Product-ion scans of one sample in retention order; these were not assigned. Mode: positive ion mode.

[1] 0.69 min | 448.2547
97.1096, 9
101.0394, 7
108.9987, 9
113.1269, 13
114.9869, 15
123.0894, 15
131.1251, 6
141.0680, 11
157.0130, 14
169.0876, 27
171.1248, 6
187.1611, 7
204.1889, 9
225.1437, 6
318.1686, 38
371.2906, 8
385.1775, 10
388.2550, 8
413.1539, 34
430.3174, 20
431.2030, 100
448.2550, 32

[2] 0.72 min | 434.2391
97.0646, 7
99.0580, 14
101.0723, 6
109.0473, 6
113.0664, 10
115.0151, 8
123.1398, 14
125.1619, 6
127.1551, 6
137.1503, 6
139.0777, 6
141.1103, 8
157.1419, 18
169.1213, 6
304.2656, 12
371.1245, 10
383.3350, 7
389.1628, 7
399.1909, 35
415.3436, 7
416.3874, 34
417.2235, 100

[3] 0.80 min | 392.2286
97.0844, 26
99.0491, 29
101.0906, 13
111.1085, 9
113.0392, 31
115.0799, 10
123.0967, 11
127.1292, 13
141.0983, 9
153.1148, 8
156.9919, 28
166.9878, 9
169.1556, 7
171.1200, 7
304.2609, 7
315.1742, 9
329.0714, 10
332.1815, 12
341.1412, 13
357.1256, 43
374.1638, 48
375.1690, 100

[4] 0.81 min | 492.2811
111.1129, 13
113.0424, 14
115.0898, 14
123.0302, 26
125.1179, 10
137.1517, 10
153.1507, 8
157.1189, 20
169.0807, 9
171.0346, 8
181.0922, 12
285.2410, 8
362.2211, 47
378.2120, 8
415.2502, 15
432.2725, 31
441.3332, 15
456.2584, 8
457.2631, 40
474.3112, 53
475.2100, 100
492.2742, 82

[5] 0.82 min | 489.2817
209.1352, 10
255.1439, 9
283.2906, 10
313.2713, 11
357.1419, 12
359.2560, 19
361.1445, 13
369.2299, 9
391.1430, 12
401.2584, 13
412.3027, 15
413.3401, 9
415.3296, 14
429.2855, 20
431.2772, 12
443.3092, 12
445.2878, 8
453.2704, 7
454.3179, 18
471.2546, 100
472.3670, 76
480.8331, 97

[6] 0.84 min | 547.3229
123.0546, 14
269.2788, 12
341.1523, 13
343.1392, 14
357.2271, 14
417.3296, 66
427.1891, 15
443.3307, 15
445.1914, 13
449.1878, 15
459.2683, 26
470.2608, 14
487.2472, 29
489.2560, 21
501.3519, 22
503.2377, 28
511.2490, 19
512.2431, 36
528.6023, 13
529.3363, 100
530.2533, 76
538.8461, 24

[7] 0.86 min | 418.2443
190.9592, 6
197.0819, 5
275.1573, 9
287.2973, 5
289.1752, 8
299.1756, 5
321.1221, 6
331.3138, 6
337.3012, 5
342.1060, 9
345.0848, 8
355.4133, 5
359.2223, 20
361.2821, 10
363.1741, 6
373.3004, 20
374.3471, 11
375.2795, 9
383.2787, 17
384.3208, 19
401.2444, 100
402.1670, 56

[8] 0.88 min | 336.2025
85.0633, 9
95.0508, 6
97.1226, 12
101.0971, 7
109.1340, 6
111.0974, 8
113.1333, 11
115.1389, 8
137.0929, 8
155.0810, 6
157.0490, 6
187.1129, 5
248.1345, 9
276.1483, 11
278.2272, 9
285.2282, 9
290.3600, 8
292.2226, 5
300.2766, 14
301.1439, 10
318.2658, 100
319.2195, 40

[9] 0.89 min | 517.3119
255.2401, 20
257.1655, 12
311.2786, 11
313.1541, 13
327.2103, 15
329.1567, 11
343.2392, 11
385.1004, 20
387.2578, 27
419.0960, 19
427.2377, 11
429.2793, 24
440.3782, 12
441.3379, 13
443.4049, 22
457.3019, 30
459.2128, 35
471.4457, 16
481.3403, 14
482.4115, 21
499.2445, 100
500.3653, 76

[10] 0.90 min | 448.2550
111.1140, 11
113.1546, 18
115.1416, 15
123.1394, 17
125.0516, 7
127.1035, 8
137.0840, 6
141.1243, 17
157.0926, 11
169.0908, 29
181.0201, 6
187.1609, 7
204.1667, 10
318.2826, 32
371.1891, 10
385.2132, 13
388.2896, 8
395.1792, 8
403.2941, 9
413.2414, 31
430.2742, 34
431.2498, 100

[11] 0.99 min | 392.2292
99.0518, 32
109.1181, 8
111.1507, 10
113.0701, 32
115.0988, 17
123.1184, 16
125.1499, 10
127.1046, 11
141.0321, 8
149.0849, 11
157.0716, 30
262.1722, 10
280.1499, 8
329.3185, 10
332.3297, 12
341.1302, 17
347.2222, 7
356.2787, 7
357.2670, 39
374.3326, 72
375.2366, 100
384.2997, 8

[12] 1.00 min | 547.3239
123.1022, 8
311.1410, 7
359.2597, 8
371.2226, 10
377.2309, 7
417.2077, 56
427.1669, 12
447.1746, 11
449.1196, 15
459.3191, 20
470.4136, 10
471.2909, 13
485.3383, 10
486.7601, 8
487.3874, 20
489.3023, 17
503.2690, 12
511.1762, 13
512.2752, 39
529.2443, 100
530.2728, 61
538.8865, 10

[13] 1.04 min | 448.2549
97.0460, 11
99.0589, 16
109.1339, 10
111.0556, 7
113.0940, 10
114.9814, 10
123.1263, 15
137.0017, 6
141.0342, 8
157.1025, 18
169.0260, 26
187.0819, 8
204.1995, 10
301.1509, 6
318.1548, 28
371.0921, 12
381.2551, 8
388.2311, 8
395.2512, 6
413.2348, 25
430.2717, 16
431.1735, 100

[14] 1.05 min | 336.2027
97.1228, 3
99.1181, 5
101.1107, 6
111.0850, 4
115.1509, 5
123.0968, 4
138.1366, 4
164.1649, 5
201.2076, 3
205.1793, 3
222.1427, 5
248.2672, 8
276.2005, 3
290.2447, 4
291.2871, 3
292.2953, 3
294.1471, 3
300.2018, 5
301.1553, 4
318.2480, 50
319.1622, 22
336.2072, 100

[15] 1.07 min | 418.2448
123.0973, 10
155.0208, 6
157.1464, 6
235.1259, 6
247.1074, 5
261.1099, 6
275.2250, 7
305.1326, 7
315.2355, 6
319.1844, 6
331.2700, 8
345.2015, 5
357.2427, 6
359.2624, 19
361.3227, 10
373.2498, 15
375.2919, 10
383.2337, 17
384.1772, 20
391.3279, 6
401.2360, 100
402.2007, 60

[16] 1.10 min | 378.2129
97.1254, 36
99.1339, 84
101.0601, 29
113.1547, 41
115.1406, 63
138.9661, 18
141.1371, 33
155.0669, 13
157.0538, 35
171.1062, 11
231.0771, 10
248.1866, 27
301.1357, 14
311.2847, 16
317.6882, 12
320.2892, 11
327.2178, 11
332.2890, 16
342.2657, 17
343.1791, 38
360.1968, 61
361.2018, 100

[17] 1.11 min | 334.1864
97.0482, 35
101.0677, 28
108.9757, 27
113.1450, 19
115.1127, 27
123.1223, 15
131.1447, 11
139.0956, 21
141.0470, 19
149.1313, 23
155.1499, 17
157.0446, 14
167.0759, 21
169.0804, 35
171.1292, 47
204.1123, 11
215.1702, 18
271.1909, 7
274.0163, 20
299.1747, 25
316.1316, 46
317.1516, 100

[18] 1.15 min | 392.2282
97.0589, 15
99.0324, 28
101.0107, 9
109.1184, 7
111.1423, 8
113.0356, 25
115.1442, 17
123.0219, 11
125.1133, 6
141.0204, 7
149.0575, 9
157.0472, 26
169.0958, 10
171.1678, 9
262.1787, 8
329.2699, 7
332.2069, 8
341.2980, 6
346.3204, 6
357.1527, 21
374.2420, 49
375.1738, 100

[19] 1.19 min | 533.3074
255.2538, 6
343.2362, 7
391.2605, 6
403.3255, 18
413.2074, 10
419.3459, 6
435.1226, 6
445.2818, 13
456.2695, 7
457.2793, 9
459.3783, 6
473.2240, 20
475.2267, 20
487.2880, 6
489.5157, 6
498.3808, 18
515.3179, 64
516.2616, 36
521.8369, 11
524.8013, 50
525.4240, 9
533.3052, 100

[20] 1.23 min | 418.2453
97.1289, 6
99.0308, 9
109.1300, 4
113.0452, 6
123.0288, 6
137.1203, 3
139.0957, 3
141.0614, 4
157.1473, 6
288.2418, 4
341.2047, 15
355.2923, 11
358.3597, 5
373.2774, 7
383.1827, 25
400.2157, 21
401.1638, 100

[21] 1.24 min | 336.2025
96.9954, 9
99.1295, 10
101.1121, 8
111.0366, 8
113.0560, 5
123.0859, 9
157.1064, 6
164.2147, 6
201.1622, 5
218.1518, 5
222.0678, 6
248.2370, 11
274.2697, 6
276.1371, 8
285.2154, 10
290.1417, 12
292.0972, 8
300.1731, 9
301.0488, 8
308.2288, 6
318.1859, 100
319.1461, 46

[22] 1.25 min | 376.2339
97.1046, 13
99.0297, 35
109.1021, 4
111.1422, 6
113.0600, 14
115.1441, 7
123.0884, 7
125.1019, 4
157.0272, 49
169.0573, 9
171.1610, 5
215.0486, 4
246.1905, 4
299.1824, 8
301.1070, 7
313.1954, 6
316.2516, 4
325.2418, 5
331.1983, 6
341.2074, 32
358.2030, 27
359.1959, 100

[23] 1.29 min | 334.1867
97.0879, 36
99.0630, 15
101.1003, 36
109.0785, 25
111.0537, 11
113.0615, 25
115.0415, 20
123.1444, 10
141.0882, 20
149.0917, 20
155.0717, 13
157.0807, 27
169.1136, 38
171.1350, 34
215.1806, 11
243.0281, 12
271.1852, 11
274.1838, 17
288.2064, 11
299.0785, 23
316.2276, 69
317.1147, 100

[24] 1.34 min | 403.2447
113.1380, 4
185.0233, 4
255.1765, 4
271.1621, 15
275.2483, 7
283.3056, 12
284.1862, 5
289.1879, 7
291.1578, 5
315.2629, 4
326.2585, 5
329.2211, 20
343.2787, 10
357.2348, 15
358.2027, 7
359.2126, 9
361.0745, 4
367.2221, 7
368.2554, 7
385.2349, 73
386.2362, 47
403.2421, 100

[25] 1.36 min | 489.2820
123.1543, 9
227.1452, 9
281.2168, 8
285.1983, 9
357.2516, 8
359.2702, 21
369.1309, 16
373.1658, 8
390.8844, 8
401.2003, 21
427.2432, 8
429.2370, 23
431.2815, 16
445.4404, 9
453.3813, 17
454.4605, 16
455.3906, 10
471.1912, 100
472.3172, 73
477.8513, 11
480.7809, 61
481.4325, 21

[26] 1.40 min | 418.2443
97.1037, 9
99.0458, 11
101.0831, 5
109.1056, 5
111.0473, 11
113.0415, 9
123.1530, 6
125.1018, 4
139.0211, 4
153.1027, 4
157.0565, 10
169.0865, 6
171.1289, 4
289.1426, 4
330.2307, 4
341.2717, 12
355.1768, 5
358.2648, 8
373.2335, 11
383.1684, 31
400.4745, 26
401.2666, 100

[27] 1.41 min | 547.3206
255.0826, 6
341.2315, 7
343.1681, 8
357.0564, 7
362.2299, 5
399.2054, 5
417.2184, 27
427.2903, 8
449.2210, 7
459.2275, 11
470.3395, 8
471.3055, 6
473.3522, 9
484.2891, 5
487.3374, 13
489.3144, 12
503.4220, 7
511.3681, 8
512.3240, 21
529.2093, 63
530.2330, 47
547.3145, 100

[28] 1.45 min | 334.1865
98.9673, 28
109.1430, 28
111.1359, 12
113.1277, 24
115.1347, 24
123.0779, 13
141.1549, 8
151.1352, 7
157.0182, 14
167.0676, 19
169.1497, 24
171.1577, 37
183.2174, 9
187.0735, 7
215.1990, 20
257.1675, 23
267.1126, 18
288.2734, 11
298.3389, 12
299.1754, 20
316.1591, 45
317.1948, 100

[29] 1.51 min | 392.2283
97.0374, 20
99.1068, 26
101.0181, 11
109.0749, 9
113.0062, 34
115.0710, 14
123.0196, 10
127.0947, 8
141.0800, 8
157.0626, 26
165.1610, 8
166.9428, 8
171.1077, 9
315.2058, 7
329.1730, 13
332.2919, 8
341.1504, 18
356.2725, 9
357.2554, 37
373.1306, 9
374.2942, 53
375.1533, 100

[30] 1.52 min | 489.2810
255.1736, 11
267.2155, 8
283.1018, 13
299.1552, 8
321.1902, 8
341.3047, 8
359.3069, 29
369.0820, 14
373.2979, 8
377.2896, 9
391.1323, 15
401.2360, 21
412.2909, 10
429.2455, 22
431.2484, 18
443.3628, 12
444.3796, 8
453.3492, 16
454.2369, 30
471.1775, 92
472.2266, 89
480.8333, 100

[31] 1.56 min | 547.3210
284.9752, 13
357.2484, 11
359.2372, 11
361.2461, 12
373.3390, 10
415.3837, 12
417.2577, 67
449.1883, 20
459.2407, 19
470.3566, 11
471.3353, 11
473.3080, 12
485.2161, 14
487.2283, 27
489.3222, 30
502.6797, 13
503.4299, 16
507.0532, 11
511.2026, 15
512.2927, 32
529.3022, 90
530.3882, 100

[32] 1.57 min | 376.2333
97.0452, 9
98.9959, 34
101.1279, 4
111.1139, 5
113.1204, 8
115.0542, 7
123.0259, 8
141.0905, 5
157.0718, 44
169.1620, 7
171.1647, 4
215.1791, 5
246.1776, 5
299.2219, 5
313.1040, 7
316.2784, 5
331.1646, 8
341.0784, 35
357.3792, 4
358.3987, 26
359.1191, 100
359.7857, 4

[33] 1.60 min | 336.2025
97.0716, 13
99.1068, 8
110.9893, 6
113.0311, 12
115.0831, 7
123.1091, 12
131.0122, 5
139.1449, 8
157.1159, 6
164.1765, 8
181.2052, 5
218.0595, 7
222.1752, 7
248.2105, 12
276.1624, 9
278.3105, 5
290.2587, 7
294.2112, 8
300.1385, 6
301.1411, 7
318.1896, 100
319.1765, 47

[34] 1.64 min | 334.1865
97.1057, 31
99.0503, 20
101.0930, 32
109.0922, 14
111.1371, 9
113.0558, 30
115.1192, 21
123.0976, 15
127.1029, 7
131.0747, 12
141.0732, 18
149.0805, 23
155.1776, 8
157.1258, 16
167.1400, 15
169.0780, 28
171.1865, 25
257.1749, 7
299.1523, 21
316.3712, 56
317.1650, 88
334.1897, 100

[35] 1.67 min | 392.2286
97.1146, 16
99.1024, 23
109.1175, 8
111.1057, 13
113.0820, 27
115.1386, 12
123.1512, 14
131.1061, 8
141.1814, 6
148.9787, 10
157.0460, 22
219.1055, 6
262.2074, 9
315.2208, 7
329.2644, 7
332.2025, 10
334.3307, 5
341.1847, 12
356.3159, 10
357.2703, 31
374.1826, 56
375.1717, 100

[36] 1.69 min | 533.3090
123.0932, 12
255.2751, 15
287.1486, 15
329.1935, 18
343.1098, 20
345.2359, 13
360.1872, 14
403.2707, 48
413.2614, 13
435.0743, 14
445.3315, 13
456.3637, 15
457.3115, 12
459.2682, 20
473.1938, 42
475.2260, 30
498.3943, 37
514.7086, 17
515.3641, 94
516.3067, 100
521.9284, 25
524.9661, 76

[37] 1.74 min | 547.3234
273.0726, 9
301.2523, 8
305.2730, 9
309.3045, 8
343.2656, 11
415.3102, 11
417.2093, 63
426.9618, 14
447.2536, 8
449.0948, 15
459.2986, 13
470.3340, 9
471.3984, 18
485.3417, 12
487.2119, 45
489.1943, 15
503.3123, 12
511.3769, 16
512.3576, 33
529.2233, 100
530.2358, 85
538.6907, 16

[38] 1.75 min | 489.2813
283.0570, 7
299.2112, 10
327.2928, 7
329.3356, 8
359.3263, 13
369.0986, 10
385.2619, 7
389.0817, 7
391.1624, 14
401.1843, 17
412.3131, 12
415.2747, 9
429.1978, 21
431.2472, 16
443.3400, 8
445.2287, 10
453.4342, 22
454.2697, 24
471.2145, 100
472.2601, 74
477.9963, 9
480.8800, 59

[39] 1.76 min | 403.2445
211.1399, 8
255.1353, 16
271.1637, 17
273.1653, 9
283.3389, 12
287.3373, 9
315.3093, 11
326.2028, 24
327.1277, 11
329.1801, 26
339.3209, 8
343.2015, 25
345.2643, 14
357.2604, 11
358.3366, 10
361.1730, 8
367.0938, 16
368.2060, 26
374.9679, 8
384.6863, 13
385.3037, 100
386.1764, 99

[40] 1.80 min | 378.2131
97.0864, 53
99.0534, 81
101.1365, 29
111.1343, 35
113.1481, 77
115.1416, 61
123.0653, 45
137.1174, 13
139.1176, 12
141.0804, 63
142.0624, 24
155.1457, 13
157.1162, 61
159.0504, 11
171.1619, 13
248.2456, 39
301.0391, 11
315.2089, 12
318.2146, 32
343.2055, 22
360.2226, 81
361.1874, 100

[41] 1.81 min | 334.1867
97.1240, 16
99.1204, 19
101.1350, 27
109.1252, 18
111.0369, 9
113.0910, 26
115.1318, 28
123.1355, 11
125.0549, 11
149.1244, 18
155.1985, 8
157.1541, 28
159.1983, 9
167.0463, 9
169.1061, 26
171.0762, 20
215.1006, 13
257.2664, 10
271.2206, 17
299.1560, 20
316.1989, 39
317.1192, 100

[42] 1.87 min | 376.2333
95.0882, 3
97.1011, 11
99.0622, 33
101.1154, 5
113.1129, 9
115.0896, 4
123.1511, 5
125.0484, 5
127.1516, 4
141.1313, 4
153.1878, 4
157.0263, 40
169.1933, 7
171.1210, 5
185.1486, 5
246.2270, 4
299.2137, 5
313.3152, 4
331.2651, 3
341.2685, 33
358.1347, 18
359.1749, 100

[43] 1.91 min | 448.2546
97.0267, 13
99.0481, 15
100.9623, 10
109.0231, 14
111.0717, 9
112.9977, 15
115.0458, 21
123.0637, 11
125.0505, 9
141.1492, 11
157.0219, 13
169.0635, 29
204.1287, 9
318.1814, 35
371.2378, 13
381.2794, 11
385.1974, 8
403.2325, 7
413.2153, 34
429.5126, 10
430.4185, 30
431.2274, 100

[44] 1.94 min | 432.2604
123.0668, 7
141.1318, 5
157.1160, 6
187.0917, 4
259.1696, 5
263.2323, 4
275.1670, 4
303.2642, 9
313.2101, 4
321.0334, 10
322.9208, 6
345.1562, 9
370.3262, 4
373.2206, 8
375.3044, 10
387.1118, 9
388.2221, 5
389.1347, 9
397.2686, 7
398.1596, 13
415.2223, 81
416.1957, 100

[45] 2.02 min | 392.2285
97.0817, 18
99.0729, 25
109.0851, 7
113.0780, 26
115.0603, 13
123.1243, 10
127.0902, 10
141.0860, 8
149.1170, 9
153.0749, 8
157.1416, 14
245.2211, 7
262.2236, 10
301.2496, 8
317.2308, 7
329.2903, 8
341.3252, 10
346.2563, 10
356.3104, 7
357.1230, 34
374.1685, 52
375.1642, 100

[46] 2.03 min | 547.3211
343.2626, 6
373.1673, 6
401.1714, 7
405.2838, 6
417.2688, 18
427.2734, 8
449.1310, 8
459.2549, 16
470.1380, 8
471.3323, 9
473.3340, 7
487.2952, 14
489.4202, 10
501.4077, 8
503.3043, 10
512.2924, 20
515.3425, 6
528.6792, 16
529.3267, 47
530.2919, 37
538.8432, 7
547.3279, 100

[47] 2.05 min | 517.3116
255.1153, 18
271.1796, 19
311.2334, 14
313.1217, 14
327.1945, 12
343.3290, 15
362.9610, 12
385.2740, 19
387.1803, 41
417.1811, 10
419.1262, 24
429.3108, 23
441.3356, 12
443.2862, 19
457.1834, 33
459.2186, 18
471.2410, 13
473.3253, 15
482.2803, 30
499.2193, 100
500.2792, 89
508.8623, 16

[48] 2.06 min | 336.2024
95.1200, 5
99.0951, 8
113.0600, 8
123.1440, 6
124.1164, 4
131.1019, 6
137.1375, 6
141.0763, 5
157.0688, 7
169.1490, 4
218.2350, 5
222.2079, 5
248.2344, 9
275.2196, 4
276.2071, 14
278.2054, 6
290.2928, 10
294.0655, 8
300.2149, 11
301.1222, 11
318.2309, 100
319.1469, 45

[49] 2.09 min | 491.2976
111.0836, 16
113.1182, 24
115.0493, 11
123.0100, 27
137.0050, 13
139.1475, 19
157.0876, 17
169.1292, 10
181.1780, 19
248.1710, 16
287.1639, 14
301.2721, 11
319.1766, 13
345.1755, 11
362.2821, 49
415.2284, 11
432.2986, 43
439.3391, 10
457.2462, 40
473.5751, 22
474.4924, 100
475.2632, 95

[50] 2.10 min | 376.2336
95.0998, 5
97.0521, 14
99.0537, 36
101.1128, 5
109.1395, 5
111.0255, 7
113.1078, 10
115.1138, 8
122.9655, 5
127.1247, 4
141.0725, 9
157.0635, 50
169.1609, 11
183.1115, 5
213.2485, 4
299.1750, 5
313.0864, 5
316.1989, 7
331.1859, 5
341.1813, 33
358.4047, 27
359.1843, 100

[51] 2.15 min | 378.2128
97.0565, 62
99.0798, 72
101.0432, 49
109.1370, 29
111.1059, 37
113.1181, 61
115.0450, 64
123.1377, 38
131.0948, 20
137.0936, 28
157.1033, 56
171.0927, 23
227.0973, 15
246.2651, 17
248.1429, 45
295.2351, 15
311.2458, 20
318.2603, 17
333.2711, 15
343.2097, 47
360.2844, 100
361.1619, 84

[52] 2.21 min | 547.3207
132.9931, 5
177.1310, 8
303.3141, 5
405.3452, 5
417.2216, 27
427.2505, 7
441.3133, 6
449.0147, 12
459.3585, 15
471.3399, 6
473.4519, 9
487.4555, 14
489.3326, 12
503.3606, 12
511.3158, 9
512.2092, 22
515.2165, 9
529.2714, 73
530.1783, 100
531.0120, 7
538.7593, 70
539.4259, 18

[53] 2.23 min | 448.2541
97.0672, 7
99.1090, 7
101.1058, 3
109.1037, 4
111.0906, 6
113.1272, 6
115.0001, 7
122.9788, 7
125.0959, 3
137.0478, 3
141.1227, 7
157.1057, 6
169.0379, 14
204.1761, 5
243.0961, 3
318.1075, 14
371.1931, 7
385.1559, 6
403.2839, 4
413.1660, 15
430.3457, 20
431.1935, 100

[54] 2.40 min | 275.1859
110.0643, 100
113.0602, 47
114.0757, 39
119.0855, 49
149.1331, 48
153.0904, 50
159.1184, 39
171.1011, 95
173.0936, 42
173.1321, 44
188.9845, 46
215.1434, 49
229.1932, 54
233.1512, 53
240.1311, 58
257.1618, 100
257.1917, 67

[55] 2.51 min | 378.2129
99.0836, 72
101.0780, 27
109.1084, 16
111.0420, 29
113.0750, 35
115.0806, 49
123.0720, 38
131.1234, 15
139.1791, 11
141.1221, 27
157.1259, 56
231.1363, 22
248.1536, 29
290.2850, 20
318.2669, 12
320.3461, 13
343.2068, 25
359.1374, 12
360.2217, 95
361.1519, 100
369.2206, 24
370.0628, 19

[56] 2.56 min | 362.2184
97.0906, 15
99.0495, 15
101.1348, 9
111.1192, 11
113.0668, 11
115.0408, 9
122.9965, 7
133.1012, 6
141.1169, 7
157.1483, 16
221.1493, 15
232.2037, 7
265.1378, 8
280.1850, 6
281.0540, 29
287.2302, 6
302.1267, 11
303.2475, 10
317.3076, 7
327.1948, 9
344.1488, 21
345.2487, 100

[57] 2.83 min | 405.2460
205.1254, 1
233.1119, 1
235.1378, 1
275.0951, 1
289.0129, 1
291.1090, 1
305.2379, 1
317.1666, 1
323.2298, 2
345.0757, 3
347.2127, 1
359.3488, 1
361.2237, 1
369.1481, 1
370.1698, 1
387.1763, 6
388.1635, 3
396.7061, 2
405.2424, 100

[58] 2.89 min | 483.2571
123.1126, 22
237.1493, 18
239.0839, 30
253.1819, 24
255.1374, 25
267.2292, 17
283.1603, 17
293.1358, 19
295.1509, 40
309.1124, 22
311.2047, 18
351.2217, 26
353.1786, 66
369.1806, 19
395.2098, 29
397.2217, 46
409.2681, 21
423.1440, 45
425.2422, 50
465.2976, 100
466.4033, 22
474.2075, 28

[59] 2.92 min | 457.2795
125.1303, 3
171.1289, 14
201.1185, 10
211.1567, 5
229.1653, 56
243.1674, 3
257.1985, 100
269.1784, 14
297.2202, 6
325.2357, 11
343.2867, 5
371.2160, 16
399.2620, 85
421.3650, 5
439.3252, 28
440.3121, 7
448.8406, 14

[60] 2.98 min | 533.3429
123.1413, 9
255.1595, 9
309.1629, 8
329.3152, 8
333.3761, 8
343.2666, 14
361.2949, 8
403.2368, 30
419.1447, 15
445.3248, 8
457.3563, 9
473.2152, 37
474.0376, 9
475.3158, 16
487.3610, 9
489.3610, 7
498.2818, 28
515.3201, 100
516.2881, 72
522.2805, 10
524.7291, 93
525.3652, 18

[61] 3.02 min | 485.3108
125.0925, 4
171.1039, 16
211.1445, 6
221.1654, 3
229.1747, 42
239.1656, 5
257.1998, 53
279.2199, 3
297.2075, 21
399.2794, 93
409.2570, 3
427.2886, 100
449.3277, 10
467.3446, 39
476.7890, 3

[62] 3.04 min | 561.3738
267.0935, 4
293.1930, 4
313.0412, 5
331.2189, 4
429.3081, 4
431.2526, 10
457.1809, 5
463.0866, 6
473.1930, 5
485.3960, 9
487.4174, 6
499.3632, 3
501.3201, 11
503.2012, 10
515.2419, 4
517.0683, 8
526.2883, 9
542.6359, 13
543.3746, 88
544.3430, 100
552.2027, 33
553.0747, 10

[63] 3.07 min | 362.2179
97.1089, 15
99.0645, 21
101.1167, 11
111.1134, 7
113.1279, 12
115.1346, 6
123.1407, 8
139.1295, 4
141.1020, 5
157.1624, 10
215.1937, 4
232.2322, 4
271.1831, 4
285.1672, 6
295.3308, 3
299.1891, 4
302.2797, 5
317.2675, 6
327.2309, 9
344.3965, 20
345.2674, 100
362.2232, 72

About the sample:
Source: Homo sapiens
Acquired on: LTQ Velos ETD
Clinical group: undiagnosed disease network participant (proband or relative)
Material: blood plasma
Method: LC-MS/MS lipidomics positive mode
Project: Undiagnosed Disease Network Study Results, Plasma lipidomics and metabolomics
